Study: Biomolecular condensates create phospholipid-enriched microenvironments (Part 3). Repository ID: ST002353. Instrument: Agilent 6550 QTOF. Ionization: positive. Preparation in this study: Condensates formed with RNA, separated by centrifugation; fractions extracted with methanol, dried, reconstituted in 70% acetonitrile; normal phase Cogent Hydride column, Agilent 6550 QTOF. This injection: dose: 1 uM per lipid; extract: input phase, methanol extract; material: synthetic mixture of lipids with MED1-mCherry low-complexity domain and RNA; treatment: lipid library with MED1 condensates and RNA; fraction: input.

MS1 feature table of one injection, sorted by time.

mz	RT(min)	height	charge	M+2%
127.074	25.33	8.5e3	-	-
317.170	25.33	7.0e3	-	-
269.207	25.33	6.4e3	-	-
211.094	25.33	5.7e3	-	-
250.222	25.33	5.0e3	-	-
204.111	25.35	2.0e4	-	-
331.186	25.35	1.3e4	-	-
291.263	25.35	1.3e4	-	-
223.123	25.35	8.9e3	-	-
253.214	25.35	7.4e3	-	-
241.142	25.35	5.5e3	-	-
253.105	25.35	5.4e3	-	-
240.165	25.35	5.4e3	-	-
207.100	25.35	4.0e3	-	-
300.163	25.36	1.3e4	-	-
287.233	25.36	9.1e3	-	-
219.101	25.36	8.6e3	-	-
275.162	25.36	6.3e3	-	-
317.056	25.36	6.0e3	-	-
104.990	25.36	5.7e3	-	-
255.192	25.36	5.2e3	-	-
270.170	25.36	5.0e3	-	-
367.990	25.36	4.9e3	-	-
327.076	25.36	4.6e3	-	-
181.084	25.36	4.2e3	-	-
271.223	25.36	3.3e3	-	-
337.060	25.38	1.5e4	-	-
427.279	25.38	1.3e4	1	-
193.120	25.38	8.2e3	-	-
197.115	25.38	4.4e3	-	-
105.032	25.38	4.2e3	-	-
322.293	25.38	4.2e3	-	-
451.316	25.38	3.8e3	-	-
258.241	25.38	3.8e3	-	-
260.195	25.38	3.4e3	-	-
367.221	25.40	2.6e4	-	-
351.077	25.40	1.4e4	-	-
239.126	25.40	1.0e4	-	-
344.219	25.40	6.9e3	-	-
313.246	25.40	5.5e3	-	-
299.228	25.40	4.4e3	-	-
359.043	25.40	3.8e3	-	-
256.232	25.40	3.4e3	-	-
111.043	25.40	2.8e3	-	-
327.204	25.41	1.6e4	-	-
339.221	25.41	6.7e3	-	-
301.171	25.41	5.0e3	-	-
257.073	25.41	3.9e3	-	-
345.201	25.41	3.8e3	-	-
218.137	25.41	3.5e3	-	-
371.316	25.41	3.4e3	-	-
317.205	25.41	2.4e3	-	-
268.194	25.41	2.3e3	-	-
327.261	25.43	5.2e3	-	-
413.265	25.43	3.2e3	-	-
243.194	25.43	3.2e3	-	-
107.068	25.43	3.0e3	-	-
153.054	25.43	3.0e3	-	-
245.146	25.43	2.5e3	-	-
286.209	25.43	2.3e3	-	-
327.223	25.45	1.1e4	-	-
401.259	25.45	3.3e3	-	-
228.201	25.45	3.1e3	-	-
305.212	25.45	2.2e3	-	-
240.201	25.45	2.2e3	-	-
317.247	25.45	2.1e3	-	-
400.253	25.46	5.5e3	-	-
125.095	25.46	2.6e3	-	-
259.166	25.48	5.3e3	-	-
85.064	25.48	4.4e3	-	-
263.121	25.48	4.3e3	-	-
153.127	25.48	3.3e3	-	-
247.093	25.48	3.3e3	-	-
651.134	25.48	3.0e3	-	-
358.256	25.48	2.5e3	-	-
665.149	25.48	2.5e3	-	-
259.200	25.50	1.1e4	-	-
380.184	25.50	8.6e3	-	-
715.488	25.50	5.8e3	-	-
274.220	25.50	3.4e3	-	-
373.176	25.50	3.1e3	-	-
354.308	25.50	2.9e3	-	-
135.115	25.50	2.9e3	-	-
159.065	25.50	2.5e3	-	-
231.136	25.51	2.6e3	-	-
151.112	25.53	2.5e3	-	-
270.143	25.55	2.8e3	-	-
304.202	25.55	2.5e3	-	-
657.182	25.55	2.0e3	-	-
643.168	25.56	7.4e3	-	-
629.152	25.56	7.2e3	-	-
297.279	25.56	3.8e3	-	-
747.478	25.56	3.7e3	-	-
73.074	25.56	3.0e3	-	-
429.255	25.56	1.8e3	-	-
169.121	25.58	4.5e3	-	-
249.149	25.58	4.4e3	-	-
357.275	25.58	2.9e3	-	-
401.261	25.58	2.9e3	-	-
356.324	25.58	2.8e3	-	-
